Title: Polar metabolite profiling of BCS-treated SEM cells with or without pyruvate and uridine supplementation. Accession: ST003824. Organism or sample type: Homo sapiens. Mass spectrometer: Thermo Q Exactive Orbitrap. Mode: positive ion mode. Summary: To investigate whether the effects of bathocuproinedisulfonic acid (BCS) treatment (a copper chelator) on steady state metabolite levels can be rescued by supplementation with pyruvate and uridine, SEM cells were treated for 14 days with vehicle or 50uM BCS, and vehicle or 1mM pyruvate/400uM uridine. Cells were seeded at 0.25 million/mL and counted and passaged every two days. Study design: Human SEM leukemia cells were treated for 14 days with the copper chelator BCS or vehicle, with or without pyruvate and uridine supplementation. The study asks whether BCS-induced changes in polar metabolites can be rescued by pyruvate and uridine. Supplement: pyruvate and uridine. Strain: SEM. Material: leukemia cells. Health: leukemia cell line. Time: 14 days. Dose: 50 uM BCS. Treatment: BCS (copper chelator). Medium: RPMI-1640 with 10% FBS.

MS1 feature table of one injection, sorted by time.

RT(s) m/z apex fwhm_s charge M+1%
483 219.097 1.2e5 21 - -
484 244.128 1.5e5 17 - -
484 158.165 3.8e4 14 - -
486 213.123 8.6e4 156 - -
486 112.075 8.1e4 23 - -
486 209.003 7.6e4 14 - -
486 301.101 4.7e4 9 - -
487 147.022 7.3e4 26 - -
487 274.187 5.4e4 8 - -
489 178.122 1.6e5 24 - -
489 137.034 6.5e4 9 - -
490 149.026 3.9e5 11 - -
490 185.055 3.3e5 9 - -
490 154.044 2.0e5 50 - -
490 469.274 1.6e5 18 - -
490 163.071 8.7e4 25 - -
490 359.037 7.4e4 9 - -
490 101.071 4.5e4 6 - -
490 225.048 4.4e4 6 - -
492 205.191 3.3e5 105 - -
492 247.128 3.2e5 10 - -
492 247.092 3.1e5 27 - -
492 124.087 2.2e5 93 - -
492 159.185 1.9e5 177 - -
492 87.091 1.7e5 75 - -
492 151.029 1.7e5 30 - -
492 161.164 1.6e5 69 - -
492 311.107 1.4e5 24 - -
492 174.204 1.3e5 74 - -
492 430.089 1.2e5 51 - -
492 167.045 1.0e5 8 - -
492 331.042 9.5e4 9 - -
492 117.113 9.4e4 15 - -
492 299.111 8.8e4 23 - -
492 213.015 7.7e4 7 - -
492 200.016 6.4e4 38 - -
492 174.063 6.3e4 6 - -
493 106.086 5.0e5 13 - -
493 203.102 3.1e5 13 - -
493 178.034 1.7e5 18 - -
